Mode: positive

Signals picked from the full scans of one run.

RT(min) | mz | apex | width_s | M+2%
3.04 | 112.966 | 1.1e1 | 4 | -
3.05 | 114.978 | 1.3e1 | 5 | -
3.05 | 159.971 | 1.3e1 | 4 | -
3.06 | 501.144 | 3.8e1 | 5 | -
3.09 | 111.023 | 3.0e1 | 17 | -
3.09 | 231.173 | 3.4e1 | 3 | -
3.09 | 159.966 | 1.2e1 | 7 | -
3.09 | 102.013 | 7.1e0 | 5 | -
3.10 | 111.979 | 1.0e1 | 5 | -
3.12 | 141.963 | 5.5e1 | 17 | -
3.12 | 757.198 | 1.9e1 | 2 | -
3.13 | 186.958 | 3.3e1 | 20 | -
3.14 | 186.964 | 3.1e1 | 7 | -
3.15 | 158.008 | 1.7e1 | 9 | -
3.15 | 700.174 | 3.3e1 | 4 | -
3.19 | 112.963 | 1.0e1 | 5 | -
3.20 | 206.105 | 6.0e1 | 3 | -
3.20 | 146.062 | 4.3e1 | 2 | -
3.20 | 112.016 | 9.1e0 | 5 | -
3.20 | 159.093 | 2.3e1 | 2 | -
3.22 | 113.062 | 9.1e0 | 3 | -
3.23 | 165.058 | 9.1e0 | 3 | -
3.24 | 307.176 | 4.5e1 | 3 | -
3.24 | 267.138 | 3.3e1 | 2 | -
3.25 | 111.977 | 8.1e0 | 7 | -
3.26 | 113.967 | 5.2e1 | 8 | -
3.27 | 130.969 | 4.4e1 | 12 | -
3.28 | 111.986 | 1.2e1 | 4 | -
3.29 | 727.208 | 1.3e1 | 4 | -
3.30 | 145.930 | 1.2e1 | 4 | -
3.30 | 112.020 | 1.1e1 | 5 | -
3.32 | 141.962 | 5.4e1 | 20 | -
3.32 | 117.938 | 9.1e0 | 6 | -
3.32 | 115.970 | 9.1e0 | 4 | -
3.36 | 141.962 | 5.4e1 | 20 | -
3.36 | 102.093 | 1.8e1 | 21 | -
3.36 | 145.934 | 1.5e1 | 5 | -
3.36 | 263.152 | 1.5e1 | 2 | -
3.36 | 604.187 | 1.0e1 | 2 | -
3.37 | 459.196 | 1.1e1 | 3 | -
3.37 | 145.085 | 8.1e0 | 3 | -
3.38 | 581.152 | 1.0e1 | 5 | -
3.39 | 113.968 | 5.2e1 | 6 | -
3.42 | 158.002 | 1.5e1 | 4 | -
3.42 | 112.957 | 9.9e0 | 3 | -
3.42 | 102.016 | 8.1e0 | 5 | -
3.42 | 114.975 | 1.2e1 | 11 | -
3.43 | 110.020 | 9.1e0 | 15 | -
3.44 | 130.972 | 5.0e1 | 7 | -
3.44 | 110.023 | 1.2e1 | 8 | -
3.45 | 147.043 | 1.8e1 | 5 | -
3.45 | 102.011 | 8.1e0 | 3 | -
3.46 | 130.012 | 7.3e0 | 6 | -
3.47 | 112.015 | 1.3e1 | 3 | -
3.47 | 171.992 | 7.1e0 | 4 | -
3.48 | 111.980 | 1.2e1 | 7 | -
3.48 | 111.021 | 2.8e1 | 12 | -
3.50 | 159.974 | 1.1e1 | 6 | -
3.50 | 185.989 | 8.1e0 | 3 | -
3.51 | 169.985 | 1.2e1 | 8 | -
3.53 | 113.967 | 5.4e1 | 26 | -
3.54 | 128.954 | 4.6e1 | 32 | -
3.55 | 117.095 | 2.2e1 | 2 | -
3.55 | 233.983 | 1.8e1 | 3 | -
3.56 | 115.967 | 1.0e1 | 7 | -
3.57 | 102.089 | 1.2e1 | 4 | -
3.59 | 154.999 | 1.1e1 | 6 | -
3.59 | 100.508 | 1.1e1 | 6 | -
3.59 | 102.012 | 9.1e0 | 4 | -
3.59 | 110.018 | 8.1e0 | 8 | -
3.60 | 338.551 | 1.1e1 | 3 | -
3.61 | 563.145 | 3.8e1 | 3 | -
3.61 | 579.142 | 3.2e1 | 3 | -
3.61 | 597.161 | 1.3e1 | 4 | -
3.62 | 580.145 | 3.4e1 | 3 | -
3.62 | 584.164 | 2.9e1 | 4 | -
3.63 | 117.936 | 8.1e0 | 5 | -
3.64 | 130.159 | 1.5e1 | 3 | -
3.64 | 369.122 | 1.5e1 | 4 | -
3.64 | 182.981 | 1.0e1 | 5 | -
3.67 | 159.968 | 8.6e0 | 4 | -
3.67 | 393.146 | 7.1e0 | 5 | -
3.68 | 449.113 | 1.8e1 | 4 | -
3.70 | 141.962 | 4.9e1 | 11 | -
3.71 | 130.970 | 4.9e1 | 30 | -
3.71 | 147.050 | 1.5e1 | 5 | -
3.71 | 112.966 | 1.1e1 | 6 | -
3.71 | 114.973 | 1.0e1 | 6 | -
3.74 | 102.096 | 1.7e1 | 4 | -
3.75 | 112.020 | 9.2e0 | 8 | -
3.76 | 145.937 | 1.5e1 | 4 | -
3.77 | 408.186 | 3.9e1 | 4 | -
3.77 | 245.190 | 1.8e1 | 3 | -
3.78 | 113.966 | 5.0e1 | 5 | -
3.79 | 603.142 | 4.8e1 | 5 | -
3.79 | 634.567 | 2.1e1 | 4 | -
3.80 | 603.153 | 5.0e1 | 4 | -
3.80 | 635.080 | 4.2e1 | 3 | -
3.80 | 338.558 | 3.8e1 | 3 | -
3.80 | 924.166 | 1.0e1 | 5 | -
3.81 | 608.115 | 5.2e1 | 3 | -
3.81 | 1214.209 | 4.4e1 | 4 | -
3.81 | 1163.327 | 2.1e1 | 3 | -
3.81 | 724.048 | 1.7e1 | 3 | -
3.81 | 599.136 | 1.0e1 | 4 | -
3.81 | 110.020 | 1.3e1 | 6 | -
3.81 | 100.514 | 8.9e0 | 6 | -
3.82 | 406.173 | 4.2e1 | 8 | -
3.82 | 186.958 | 3.1e1 | 12 | -
3.83 | 102.093 | 1.9e1 | 6 | -
3.83 | 177.058 | 1.6e1 | 3 | -
3.84 | 727.223 | 2.5e1 | 2 | -
3.85 | 145.934 | 1.6e1 | 5 | -
3.86 | 585.156 | 1.0e1 | 4 | -
3.86 | 636.070 | 9.1e0 | 4 | -
3.86 | 680.074 | 2.5e1 | 4 | -
3.86 | 207.140 | 1.8e1 | 3 | -
3.87 | 112.959 | 1.0e1 | 3 | -
3.87 | 156.971 | 7.9e0 | 4 | -
3.88 | 341.139 | 2.3e1 | 3 | -
3.88 | 158.002 | 1.2e1 | 5 | -
3.89 | 618.072 | 2.3e1 | 3 | -
3.91 | 182.975 | 8.1e0 | 3 | -
3.92 | 723.108 | 3.0e1 | 4 | -
3.92 | 102.095 | 1.4e1 | 7 | -
3.92 | 643.159 | 5.1e1 | 3 | -
3.92 | 209.160 | 4.4e1 | 3 | -
3.92 | 112.955 | 1.0e1 | 3 | -
3.92 | 645.176 | 8.1e0 | 4 | -
3.93 | 333.546 | 1.0e1 | 2 | -
3.94 | 515.144 | 3.9e1 | 2 | -
3.94 | 110.018 | 1.1e1 | 9 | -
3.95 | 169.977 | 1.0e1 | 4 | -
3.97 | 128.956 | 4.8e1 | 27 | -
3.97 | 640.285 | 2.7e1 | 2 | -
3.98 | 422.161 | 3.4e1 | 4 | -
3.98 | 291.178 | 2.6e1 | 3 | -
3.98 | 114.976 | 1.3e1 | 13 | -
3.99 | 100.512 | 8.1e0 | 5 | -
4.00 | 102.091 | 1.4e1 | 6 | -
4.01 | 141.962 | 5.5e1 | 14 | -
4.01 | 337.059 | 3.7e1 | 5 | -
4.01 | 186.961 | 3.1e1 | 17 | -
4.01 | 155.000 | 1.8e1 | 8 | -
4.01 | 158.005 | 1.7e1 | 9 | -
4.01 | 111.982 | 1.7e1 | 6 | -
4.03 | 652.814 | 5.0e1 | 4 | -
4.04 | 102.096 | 2.4e1 | 7 | -
4.05 | 452.249 | 1.1e1 | 3 | -
4.06 | 592.123 | 5.4e1 | 3 | -
4.06 | 603.129 | 2.5e1 | 4 | -
4.06 | 659.100 | 1.8e1 | 3 | -
4.06 | 331.557 | 1.5e1 | 3 | -
4.06 | 531.598 | 1.0e1 | 3 | -
4.07 | 664.084 | 5.5e1 | 3 | -
4.08 | 957.141 | 5.3e1 | 3 | -
4.08 | 957.156 | 3.4e1 | 4 | -
4.08 | 126.957 | 7.1e0 | 4 | -
4.10 | 434.028 | 4.4e1 | 4 | -
4.12 | 448.103 | 4.0e1 | 4 | -
4.12 | 182.963 | 9.9e0 | 4 | -
4.13 | 151.043 | 5.0e1 | 3 | -
4.13 | 110.019 | 9.1e0 | 7 | -
4.14 | 115.963 | 9.1e0 | 6 | -
4.14 | 177.061 | 8.0e0 | 4 | -
4.14 | 114.973 | 1.7e1 | 2 | -
4.15 | 102.093 | 1.6e1 | 7 | -
4.16 | 618.075 | 4.2e1 | 3 | -
4.16 | 619.085 | 3.7e1 | 3 | -
4.17 | 664.091 | 2.7e1 | 4 | -
4.17 | 110.016 | 9.1e0 | 5 | -
4.17 | 613.145 | 7.1e0 | 4 | -
4.19 | 102.096 | 1.7e1 | 3 | -
4.20 | 130.970 | 5.0e1 | 24 | -
4.21 | 115.967 | 2.0e1 | 4 | -
4.23 | 100.511 | 1.0e1 | 11 | -
4.23 | 114.977 | 9.1e0 | 5 | -
4.24 | 112.020 | 1.4e1 | 7 | -
4.24 | 130.010 | 1.2e1 | 6 | -
4.25 | 611.175 | 1.4e1 | 6 | -
4.25 | 158.002 | 1.3e1 | 12 | -
4.26 | 115.965 | 1.3e1 | 4 | -
4.27 | 186.962 | 2.7e1 | 7 | -
4.27 | 112.960 | 1.2e1 | 9 | -
4.27 | 156.973 | 8.1e0 | 5 | -
4.28 | 114.972 | 1.3e1 | 5 | -
4.29 | 1242.262 | 3.2e1 | 4 | -
4.30 | 102.095 | 2.7e1 | 4 | -
4.31 | 577.156 | 8.1e0 | 3 | -
4.33 | 159.968 | 1.1e1 | 7 | -
4.34 | 110.021 | 1.1e1 | 13 | -
4.38 | 112.017 | 1.9e1 | 10 | -
4.39 | 179.072 | 5.5e1 | 3 | -
4.39 | 105.033 | 2.2e1 | 2 | -
4.39 | 756.205 | 2.0e1 | 4 | -
4.39 | 117.942 | 9.1e0 | 2 | -
4.39 | 762.099 | 7.8e0 | 3 | -
4.41 | 559.053 | 1.6e1 | 4 | -
4.42 | 463.134 | 6.0e1 | 2 | -
4.42 | 840.144 | 3.4e1 | 4 | -
4.43 | 219.108 | 2.8e1 | 3 | -
4.44 | 112.957 | 9.9e0 | 9 | -
4.45 | 481.231 | 4.9e1 | 4 | -
4.46 | 102.092 | 1.8e1 | 8 | -
4.46 | 201.012 | 7.1e0 | 4 | -
4.46 | 186.962 | 2.8e1 | 5 | -
4.46 | 143.958 | 8.1e0 | 5 | -
4.46 | 145.930 | 8.1e0 | 6 | -
4.47 | 468.245 | 1.8e1 | 3 | -
4.49 | 737.425 | 1.5e1 | 4 | -
4.49 | 209.080 | 1.1e1 | 4 | -
4.50 | 737.086 | 2.8e1 | 4 | -
4.52 | 801.236 | 3.3e1 | 4 | -
4.52 | 771.224 | 1.6e1 | 3 | -
4.52 | 128.954 | 5.5e1 | 31 | -
4.53 | 565.155 | 2.7e1 | 4 | -
4.55 | 319.090 | 3.4e1 | 3 | -
4.56 | 169.977 | 1.4e1 | 4 | -
4.57 | 577.179 | 2.4e1 | 4 | -
4.57 | 130.970 | 6.1e1 | 35 | -
4.58 | 117.962 | 1.2e1 | 3 | -
4.58 | 139.025 | 7.1e0 | 7 | -
4.59 | 145.935 | 1.3e1 | 5 | -
4.60 | 112.961 | 1.2e1 | 6 | -
4.61 | 186.960 | 3.4e1 | 7 | -
4.63 | 347.175 | 4.0e1 | 4 | -
4.63 | 370.251 | 2.6e1 | 3 | -
4.63 | 111.983 | 2.3e1 | 4 | -
4.63 | 163.137 | 1.5e1 | 3 | -
4.65 | 593.151 | 3.7e1 | 4 | -
4.66 | 758.221 | 4.6e1 | 5 | -
4.66 | 324.143 | 2.0e1 | 3 | -
4.67 | 594.167 | 1.3e1 | 3 | -
4.67 | 130.010 | 9.1e0 | 4 | -
4.67 | 126.966 | 9.1e0 | 5 | -
4.68 | 577.152 | 1.7e1 | 7 | -
4.69 | 165.059 | 3.6e1 | 4 | -
4.71 | 182.989 | 1.1e1 | 5 | -
4.73 | 156.964 | 1.3e1 | 3 | -
4.73 | 100.509 | 1.2e1 | 8 | -
4.73 | 115.966 | 1.2e1 | 5 | -
4.73 | 117.936 | 1.1e1 | 6 | -
4.74 | 102.092 | 2.0e1 | 20 | -
4.74 | 449.119 | 5.1e1 | 4 | -
4.74 | 169.975 | 1.2e1 | 6 | -
4.75 | 141.965 | 5.2e1 | 6 | -
4.76 | 339.081 | 4.9e1 | 3 | -
4.76 | 158.001 | 1.2e1 | 5 | -
4.79 | 139.022 | 9.6e0 | 4 | -
4.81 | 186.959 | 3.3e1 | 3 | -
4.81 | 111.983 | 1.6e1 | 9 | -
4.81 | 117.931 | 8.1e0 | 4 | -
4.82 | 110.020 | 1.9e1 | 5 | -
4.83 | 128.955 | 4.7e1 | 12 | -
4.83 | 758.039 | 1.8e1 | 4 | -
4.85 | 855.156 | 4.8e1 | 3 | -
4.85 | 334.993 | 1.1e1 | 4 | -
4.85 | 171.994 | 1.0e1 | 6 | -
4.85 | 803.863 | 2.1e1 | 4 | -
4.85 | 813.187 | 1.9e1 | 3 | -
4.85 | 809.165 | 1.7e1 | 5 | -
4.86 | 165.054 | 2.0e1 | 3 | -
4.86 | 398.061 | 7.1e0 | 2 | -
4.87 | 332.097 | 5.3e1 | 5 | -
4.87 | 648.098 | 2.5e1 | 4 | -
4.87 | 145.935 | 1.3e1 | 6 | -
4.87 | 114.973 | 1.2e1 | 10 | -
4.87 | 201.011 | 7.1e0 | 4 | -
4.88 | 770.203 | 2.4e1 | 4 | -
4.88 | 827.133 | 1.8e1 | 4 | -
4.88 | 797.675 | 1.8e1 | 3 | -
4.90 | 625.180 | 2.2e1 | 4 | -
4.92 | 463.129 | 8.1e0 | 4 | -
4.92 | 111.525 | 7.1e0 | 6 | -
4.93 | 100.509 | 1.2e1 | 4 | -
4.94 | 186.963 | 3.4e1 | 8 | -
4.95 | 624.285 | 7.1e0 | 5 | -
4.96 | 495.137 | 1.3e1 | 4 | -
4.96 | 182.192 | 4.5e1 | 5 | -
4.97 | 186.961 | 3.1e1 | 4 | -
4.97 | 159.967 | 9.6e0 | 7 | -
4.97 | 236.938 | 9.1e0 | 4 | -
4.97 | 976.305 | 7.1e0 | 3 | -
4.98 | 128.956 | 4.5e1 | 13 | -
4.98 | 117.956 | 9.1e0 | 6 | -
4.99 | 102.094 | 1.9e1 | 10 | -
4.99 | 110.019 | 1.5e1 | 8 | -
5.00 | 577.164 | 3.0e1 | 5 | -
5.01 | 111.987 | 2.2e1 | 10 | -
5.01 | 130.011 | 7.1e0 | 8 | -
5.01 | 671.191 | 2.2e1 | 6 | -
5.01 | 112.961 | 1.1e1 | 6 | -
5.02 | 158.002 | 1.9e1 | 8 | -
5.02 | 169.981 | 1.5e1 | 12 | -
5.03 | 569.324 | 2.8e1 | 3 | -
5.04 | 493.132 | 1.0e1 | 3 | -
5.05 | 182.992 | 1.0e1 | 4 | -
5.06 | 114.975 | 1.1e1 | 4 | -
5.07 | 609.191 | 3.4e1 | 3 | -
5.07 | 112.018 | 2.5e1 | 17 | -
5.07 | 111.522 | 1.2e1 | 5 | -
5.07 | 143.962 | 1.2e1 | 4 | -
5.12 | 177.060 | 8.1e0 | 3 | -
5.13 | 743.223 | 3.3e1 | 5 | -
5.13 | 317.035 | 2.6e1 | 3 | -
5.13 | 787.214 | 1.4e1 | 3 | -
5.15 | 117.940 | 1.4e1 | 4 | -
5.15 | 126.961 | 8.1e0 | 3 | -
5.17 | 102.095 | 2.2e1 | 6 | -
5.17 | 110.021 | 1.7e1 | 15 | -
5.18 | 186.961 | 3.5e1 | 13 | -
5.18 | 145.935 | 2.1e1 | 6 | -
5.18 | 110.018 | 1.5e1 | 4 | -
5.20 | 323.134 | 1.5e1 | 2 | -
5.21 | 503.195 | 3.4e1 | 2 | -
5.21 | 145.929 | 1.0e1 | 8 | -
5.21 | 130.012 | 9.1e0 | 4 | -
5.22 | 111.989 | 1.6e1 | 5 | -
5.22 | 117.936 | 7.9e0 | 7 | -
5.23 | 114.971 | 1.2e1 | 7 | -
5.23 | 115.969 | 1.8e1 | 10 | -
5.23 | 123.045 | 1.3e1 | 5 | -
5.23 | 105.038 | 1.2e1 | 4 | -
5.24 | 241.889 | 1.1e1 | 6 | -
5.24 | 401.159 | 1.0e1 | 5 | -
5.26 | 100.508 | 1.7e1 | 14 | -
5.29 | 588.087 | 5.4e1 | 4 | -
5.29 | 112.960 | 1.3e1 | 9 | -
5.29 | 758.229 | 8.1e0 | 4 | -
5.29 | 1041.203 | 8.1e0 | 3 | -
5.30 | 492.131 | 5.9e1 | 3 | -
5.30 | 331.083 | 4.5e1 | 3 | -
5.30 | 111.986 | 2.0e1 | 8 | -
5.30 | 525.138 | 2.0e1 | 4 | -
5.31 | 115.965 | 1.2e1 | 5 | -
5.33 | 154.995 | 1.8e1 | 3 | -
5.34 | 520.238 | 8.1e0 | 3 | -
5.34 | 114.975 | 1.0e1 | 6 | -
5.34 | 799.183 | 9.1e0 | 5 | -
5.35 | 191.146 | 3.6e1 | 3 | -
5.35 | 130.011 | 1.2e1 | 8 | -
5.35 | 800.200 | 7.1e0 | 2 | -
5.36 | 186.960 | 3.8e1 | 14 | -
5.37 | 241.896 | 8.1e0 | 7 | -
5.38 | 112.013 | 2.2e1 | 5 | -
5.39 | 112.018 | 2.3e1 | 4 | -
5.39 | 107.075 | 8.1e0 | 4 | -
5.40 | 111.982 | 2.4e1 | 5 | -
5.40 | 117.962 | 7.2e0 | 3 | -
5.40 | 835.281 | 3.4e1 | 4 | -
5.40 | 156.965 | 1.1e1 | 5 | -
5.40 | 463.132 | 1.0e1 | 4 | -
5.41 | 102.016 | 9.1e0 | 6 | -
5.44 | 520.235 | 1.5e1 | 4 | -
5.44 | 145.930 | 1.4e1 | 4 | -
5.45 | 115.973 | 1.9e1 | 4 | -
5.45 | 111.986 | 2.0e1 | 6 | -
5.46 | 659.214 | 2.4e1 | 3 | -
5.46 | 100.511 | 1.4e1 | 6 | -
5.46 | 130.016 | 7.1e0 | 4 | -
5.50 | 126.966 | 1.0e1 | 3 | -
5.50 | 112.021 | 2.1e1 | 10 | -
5.50 | 771.225 | 1.9e1 | 3 | -
5.51 | 154.997 | 1.8e1 | 6 | -
5.52 | 145.935 | 1.8e1 | 7 | -
5.53 | 745.214 | 5.1e1 | 5 | -
5.53 | 671.221 | 1.2e1 | 3 | -
5.54 | 680.221 | 1.1e1 | 3 | -
5.55 | 285.172 | 1.3e1 | 4 | -
5.55 | 111.521 | 9.1e0 | 7 | -
5.56 | 715.200 | 1.2e1 | 3 | -
5.56 | 117.942 | 9.5e0 | 6 | -
5.56 | 801.237 | 2.4e1 | 3 | -
5.57 | 114.974 | 1.5e1 | 6 | -
5.59 | 130.014 | 1.2e1 | 4 | -
5.61 | 169.982 | 1.6e1 | 7 | -
5.61 | 182.987 | 1.6e1 | 3 | -
5.61 | 149.957 | 1.1e1 | 4 | -
5.63 | 659.198 | 4.3e1 | 4 | -
5.63 | 100.511 | 1.3e1 | 5 | -
5.65 | 154.995 | 2.1e1 | 7 | -
5.65 | 158.006 | 1.8e1 | 4 | -
5.67 | 145.939 | 1.4e1 | 6 | -
5.67 | 143.968 | 1.4e1 | 6 | -
5.68 | 115.967 | 2.1e1 | 22 | -
5.68 | 771.266 | 8.1e0 | 3 | -
5.69 | 128.954 | 6.0e1 | 42 | -
5.70 | 130.011 | 8.3e0 | 4 | -
5.70 | 405.155 | 7.1e0 | 5 | -
5.71 | 285.176 | 1.7e1 | 6 | -
5.72 | 112.017 | 2.5e1 | 11 | -
5.72 | 110.018 | 1.8e1 | 15 | -
5.73 | 111.984 | 2.0e1 | 15 | -
5.73 | 112.961 | 1.5e1 | 5 | -
5.73 | 139.024 | 7.1e0 | 6 | -
5.73 | 102.017 | 7.1e0 | 4 | -
5.74 | 201.006 | 7.1e0 | 3 | -
5.75 | 186.962 | 4.2e1 | 17 | -
5.75 | 771.209 | 2.9e1 | 3 | -
5.76 | 145.936 | 1.3e1 | 8 | -
